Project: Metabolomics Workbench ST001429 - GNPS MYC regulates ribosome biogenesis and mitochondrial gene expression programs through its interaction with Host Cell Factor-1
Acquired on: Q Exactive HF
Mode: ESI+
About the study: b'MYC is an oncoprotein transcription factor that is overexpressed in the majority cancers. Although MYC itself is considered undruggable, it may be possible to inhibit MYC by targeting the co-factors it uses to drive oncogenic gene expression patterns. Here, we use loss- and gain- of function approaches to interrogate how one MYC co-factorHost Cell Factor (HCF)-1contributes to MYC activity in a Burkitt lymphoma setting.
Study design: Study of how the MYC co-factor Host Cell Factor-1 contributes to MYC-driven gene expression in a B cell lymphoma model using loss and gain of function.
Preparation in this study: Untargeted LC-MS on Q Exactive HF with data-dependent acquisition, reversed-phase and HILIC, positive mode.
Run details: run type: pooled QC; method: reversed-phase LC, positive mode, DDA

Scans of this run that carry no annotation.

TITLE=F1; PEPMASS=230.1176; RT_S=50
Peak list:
(230.1179,999)
(211.9081,22)
(200.1072,110)
(192.9109,24)
(174.9008,23)
(171.0810,105)
(132.9717,17)
(112.1470,16)
(84.9600,115)
(78.8732,17)

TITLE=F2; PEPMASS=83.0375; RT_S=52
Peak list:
(80.0344,68)
(72.0279,157)
(71.0292,999)
(63.0229,36)
(62.0241,249)

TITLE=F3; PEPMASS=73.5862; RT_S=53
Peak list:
(72.0808,254)
(71.5298,111)
(71.0292,999)
(62.0241,243)
(58.0655,94)
(56.0498,40)
(55.0546,35)

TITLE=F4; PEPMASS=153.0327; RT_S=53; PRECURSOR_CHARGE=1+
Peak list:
(148.0273,94)
(130.0166,999)
(120.0324,46)
(112.0062,322)
(107.0008,75)
(102.0219,303)
(88.9903,107)
(84.0114,217)
(70.9798,112)

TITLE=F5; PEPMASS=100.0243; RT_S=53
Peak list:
(100.0244,181)
(98.0073,106)
(97.0095,236)
(89.0017,403)
(88.0043,999)
(82.0137,125)
(78.9989,53)
(74.9377,36)
(67.9901,55)
(57.9350,51)

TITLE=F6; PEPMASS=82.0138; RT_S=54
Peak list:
(82.0138,123)
(80.0344,73)
(71.0292,999)
(62.0241,300)
(56.9652,36)

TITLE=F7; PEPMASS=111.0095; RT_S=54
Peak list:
(106.0041,600)
(101.0253,764)
(97.0096,283)
(88.0042,940)
(87.9936,911)
(86.9928,222)
(83.0144,559)
(70.9798,150)
(69.9830,999)
(68.9824,240)

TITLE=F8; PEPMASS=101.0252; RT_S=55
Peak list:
(101.0251,111)
(98.0073,311)
(90.0007,201)
(89.0018,999)
(78.0369,126)
(71.0730,84)
(71.0292,119)
(59.9408,331)
(59.9305,230)
(56.9651,64)

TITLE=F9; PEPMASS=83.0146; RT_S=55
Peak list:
(80.0345,71)
(72.0279,119)
(71.0292,999)
(63.0228,41)
(62.0241,294)

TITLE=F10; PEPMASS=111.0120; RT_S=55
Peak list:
(106.0041,540)
(101.0252,697)
(97.0096,264)
(88.0041,844)
(87.9936,857)
(86.9928,192)
(83.0144,524)
(70.9799,133)
(69.9829,999)
(68.9823,228)

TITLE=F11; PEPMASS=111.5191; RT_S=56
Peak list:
(107.0008,311)
(102.0220,546)
(101.0252,468)
(88.9903,753)
(88.0041,534)
(87.9935,539)
(84.0114,620)
(83.0144,453)
(70.9798,999)
(69.9829,783)

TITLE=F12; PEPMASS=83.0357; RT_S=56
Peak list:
(80.0344,68)
(72.0278,138)
(71.0292,999)
(63.0228,39)
(62.0241,287)

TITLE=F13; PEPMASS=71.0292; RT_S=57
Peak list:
(71.0292,999)
(62.5245,19)
(62.0240,192)
(59.5214,12)
(58.9980,32)
(57.0577,10)
(56.9651,29)
(53.0191,7)
(50.5164,12)

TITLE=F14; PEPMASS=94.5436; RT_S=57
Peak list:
(82.0139,86)
(80.0344,66)
(72.0279,148)
(71.0292,999)
(63.0229,39)
(62.0240,266)

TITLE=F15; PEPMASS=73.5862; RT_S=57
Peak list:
(71.5298,121)
(71.0292,999)
(62.5245,33)
(62.0241,289)

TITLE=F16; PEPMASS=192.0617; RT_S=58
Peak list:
(186.9854,46)
(168.9757,101)
(146.0303,97)
(128.0193,999)
(110.0087,229)
(100.0240,63)
(84.9597,49)
(82.0142,55)

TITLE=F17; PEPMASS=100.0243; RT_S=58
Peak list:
(100.0247,293)
(97.0095,290)
(89.0019,506)
(88.0044,999)
(82.0138,310)
(79.9966,65)
(78.9989,80)
(60.9406,57)

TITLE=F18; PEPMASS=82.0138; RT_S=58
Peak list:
(82.0139,117)
(80.0345,80)
(71.0292,999)
(62.0241,274)

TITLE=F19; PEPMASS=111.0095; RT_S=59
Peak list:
(106.0042,920)
(105.0033,192)
(101.0253,999)
(97.0096,232)
(88.0042,895)
(87.9935,959)
(86.9927,239)
(83.0144,549)
(69.9830,939)
(68.9823,223)

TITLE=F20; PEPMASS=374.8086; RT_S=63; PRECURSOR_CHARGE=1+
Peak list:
(346.0465,33)
(228.0377,34)
(222.9884,280)
(212.8521,88)
(207.0143,66)
(206.8860,746)
(206.0554,36)
(196.8782,43)
(168.9633,34)
(122.9246,999)

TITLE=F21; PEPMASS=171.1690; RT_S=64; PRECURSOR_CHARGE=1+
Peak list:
(171.1689,999)
(111.1479,41)
(103.0390,153)
(85.0285,27)

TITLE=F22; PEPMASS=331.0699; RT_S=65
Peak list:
(206.0554,999)
(184.0734,139)
(146.9819,284)
(86.0965,49)

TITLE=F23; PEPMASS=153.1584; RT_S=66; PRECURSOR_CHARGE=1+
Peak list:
(153.1585,999)
(99.0440,6)
(69.0335,6)
(57.0338,5)

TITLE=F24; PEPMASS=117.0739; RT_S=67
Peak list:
(117.0741,408)
(71.0686,999)
(70.0653,290)

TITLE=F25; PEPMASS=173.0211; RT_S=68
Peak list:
(149.9405,39)
(131.9299,34)
(98.9842,999)
(75.0442,30)
(70.0653,185)
(57.0338,33)

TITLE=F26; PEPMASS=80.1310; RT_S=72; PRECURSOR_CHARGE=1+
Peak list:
(62.0889,999)
(61.0922,403)
(60.0748,87)
(58.0702,96)

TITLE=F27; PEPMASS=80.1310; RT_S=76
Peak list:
(62.0890,999)
(61.0921,373)
(60.0750,72)
(58.0704,75)

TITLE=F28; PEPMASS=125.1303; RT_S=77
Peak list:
(108.0115,110)
(84.9597,999)
(61.0921,72)

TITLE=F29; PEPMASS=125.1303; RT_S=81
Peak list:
(108.0116,78)
(102.9705,101)
(84.9598,999)
(61.0923,94)

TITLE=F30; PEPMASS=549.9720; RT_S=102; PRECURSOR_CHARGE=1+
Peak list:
(549.9670,112)
(531.9611,73)
(378.8972,72)
(136.0620,999)
(97.0281,116)

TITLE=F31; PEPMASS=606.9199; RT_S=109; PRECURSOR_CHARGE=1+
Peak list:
(578.9218,48)
(560.9102,205)
(475.8827,49)
(464.8882,44)
(330.8474,60)
(164.0561,103)
(162.1961,31)
(136.0619,999)
(131.8687,36)
(97.0286,39)

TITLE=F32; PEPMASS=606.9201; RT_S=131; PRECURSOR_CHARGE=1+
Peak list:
(578.9246,70)
(560.9118,213)
(464.8961,41)
(330.8435,68)
(287.1493,31)
(164.0561,111)
(136.0619,999)
(97.0283,50)

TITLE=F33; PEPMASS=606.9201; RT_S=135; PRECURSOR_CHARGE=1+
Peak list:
(560.9202,189)
(476.8958,41)
(330.8458,85)
(303.9105,46)
(231.0750,45)
(178.0728,41)
(164.0573,88)
(136.0618,999)
(97.0278,50)
(52.0233,32)

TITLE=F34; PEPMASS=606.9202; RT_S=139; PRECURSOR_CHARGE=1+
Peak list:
(578.9246,47)
(560.9106,188)
(464.8948,59)
(277.0777,42)
(164.0561,82)
(136.0619,999)
(91.9009,36)

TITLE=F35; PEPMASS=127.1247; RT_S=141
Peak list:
(127.1248,999)
(109.0920,73)
(108.0856,112)
(107.0796,37)
(100.1140,38)
(99.1076,36)
(98.1013,12)
(96.0858,13)
(69.9472,8)
(55.9078,9)

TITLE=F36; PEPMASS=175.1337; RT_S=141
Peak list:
(138.0903,33)
(129.1345,999)
(128.1295,240)
(127.1248,31)

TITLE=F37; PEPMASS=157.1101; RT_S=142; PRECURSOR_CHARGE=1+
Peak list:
(157.1100,64)
(138.0932,137)
(137.0868,205)
(129.1151,72)
(113.0869,881)
(110.0982,639)
(109.0920,999)
(106.9918,63)
(83.0795,75)
(82.0731,71)

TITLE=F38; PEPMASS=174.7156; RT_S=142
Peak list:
(129.1345,100)
(128.1310,999)
(127.1248,151)

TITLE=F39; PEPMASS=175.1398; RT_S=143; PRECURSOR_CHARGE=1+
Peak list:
(175.1400,119)
(129.1345,999)
(128.1297,241)
(127.1247,37)

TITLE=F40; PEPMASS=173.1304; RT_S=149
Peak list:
(173.1306,96)
(150.0140,108)
(131.9301,48)
(128.1310,726)
(127.1249,999)
(126.1182,151)
(122.0193,54)

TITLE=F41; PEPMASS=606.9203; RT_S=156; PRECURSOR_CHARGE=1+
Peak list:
(578.9254,60)
(560.9109,199)
(464.8966,64)
(312.0518,49)
(286.8072,49)
(268.9285,52)
(224.1206,45)
(179.1152,46)
(164.0562,112)
(136.0620,999)

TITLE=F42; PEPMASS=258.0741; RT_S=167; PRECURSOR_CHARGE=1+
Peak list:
(228.0542,398)
(226.9881,118)
(218.0712,624)
(210.0444,185)
(200.0590,475)
(174.0079,168)
(164.0237,501)
(146.0123,999)
(128.0018,786)

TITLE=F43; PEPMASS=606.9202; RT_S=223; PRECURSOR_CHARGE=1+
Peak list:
(560.9160,122)
(164.0567,89)
(136.0620,999)
(85.0076,51)

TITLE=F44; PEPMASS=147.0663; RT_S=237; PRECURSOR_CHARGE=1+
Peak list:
(147.0663,546)
(123.2064,67)
(119.0714,999)
(102.6212,64)
(99.8247,73)
(76.6666,65)

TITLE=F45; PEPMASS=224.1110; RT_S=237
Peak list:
(224.1104,490)
(200.9708,45)
(182.9024,35)
(178.1055,999)
(161.0791,35)
(160.0948,51)
(160.0727,154)
(159.0884,46)
(159.0663,48)
(132.0779,77)

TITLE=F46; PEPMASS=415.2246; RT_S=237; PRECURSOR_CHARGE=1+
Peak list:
(208.1161,549)
(191.0895,999)
(147.0664,174)

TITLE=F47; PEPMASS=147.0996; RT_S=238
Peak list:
(147.0999,999)
(119.0714,872)
(112.9830,58)
(96.9842,62)
(61.9460,53)

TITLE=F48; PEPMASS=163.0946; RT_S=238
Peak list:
(163.0944,369)
(139.9822,999)
(138.9853,30)
(136.1035,63)
(135.0996,280)
(120.0768,33)
(119.0715,574)
(116.9661,108)
(98.9558,47)
(80.9452,185)

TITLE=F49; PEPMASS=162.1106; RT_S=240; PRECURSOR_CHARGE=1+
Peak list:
(162.1106,999)
(139.9820,350)
(138.9860,169)
(135.0996,366)
(134.0938,221)
(132.0781,70)
(84.9596,34)
(80.9452,93)
(79.9492,47)
(70.1046,35)

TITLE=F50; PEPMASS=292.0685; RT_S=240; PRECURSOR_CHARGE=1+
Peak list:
(292.0674,76)
(282.0853,246)
(264.0739,999)
(246.0637,98)
(220.0836,161)
(192.0344,58)
(176.8086,48)
(126.9550,49)
(82.9646,46)
(56.9651,46)

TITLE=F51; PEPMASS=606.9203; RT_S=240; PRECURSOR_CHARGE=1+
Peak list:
(561.0108,65)
(560.9167,173)
(443.0922,56)
(330.8456,85)
(304.3135,62)
(302.3443,56)
(164.0574,105)
(153.9210,69)
(136.0618,999)
(117.1479,61)

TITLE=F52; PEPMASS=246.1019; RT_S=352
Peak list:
(246.1020,113)
(229.0975,999)
(228.0913,345)

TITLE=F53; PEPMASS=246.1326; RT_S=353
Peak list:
(229.0975,999)
(228.0912,799)

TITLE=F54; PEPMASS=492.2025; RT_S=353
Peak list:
(247.1081,999)
(246.1019,944)
(229.0976,924)
(228.0912,902)
(207.9648,37)

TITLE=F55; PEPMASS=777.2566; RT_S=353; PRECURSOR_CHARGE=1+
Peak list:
(531.1560,999)
(321.0760,128)
(303.0658,371)
(285.0556,50)
(207.8814,55)
(59.0152,31)

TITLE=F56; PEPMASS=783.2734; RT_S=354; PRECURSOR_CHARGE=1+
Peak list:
(537.1722,307)
(291.0720,999)
(270.0961,37)
(269.0902,799)

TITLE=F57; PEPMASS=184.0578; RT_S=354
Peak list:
(170.0470,450)
(161.0417,999)
(155.9773,62)
(152.0366,294)
(130.0309,83)
(124.9999,62)
(119.9608,66)
(113.9640,54)
(101.9500,216)
(86.0966,103)

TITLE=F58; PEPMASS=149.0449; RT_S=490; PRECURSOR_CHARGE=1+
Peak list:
(149.0451,999)
(134.9748,150)
(97.0848,169)
(66.9328,169)
(66.9282,168)

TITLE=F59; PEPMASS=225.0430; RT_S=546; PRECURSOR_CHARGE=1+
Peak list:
(225.0430,999)
(208.1612,23)
(178.2056,20)
(139.0701,18)
(128.1546,19)
(70.0724,17)
(59.9613,18)

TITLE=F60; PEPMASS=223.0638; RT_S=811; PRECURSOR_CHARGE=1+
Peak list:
(223.0639,999)
(207.0329,126)
(113.3631,90)
(106.8684,92)
(75.4825,71)
(68.7920,79)
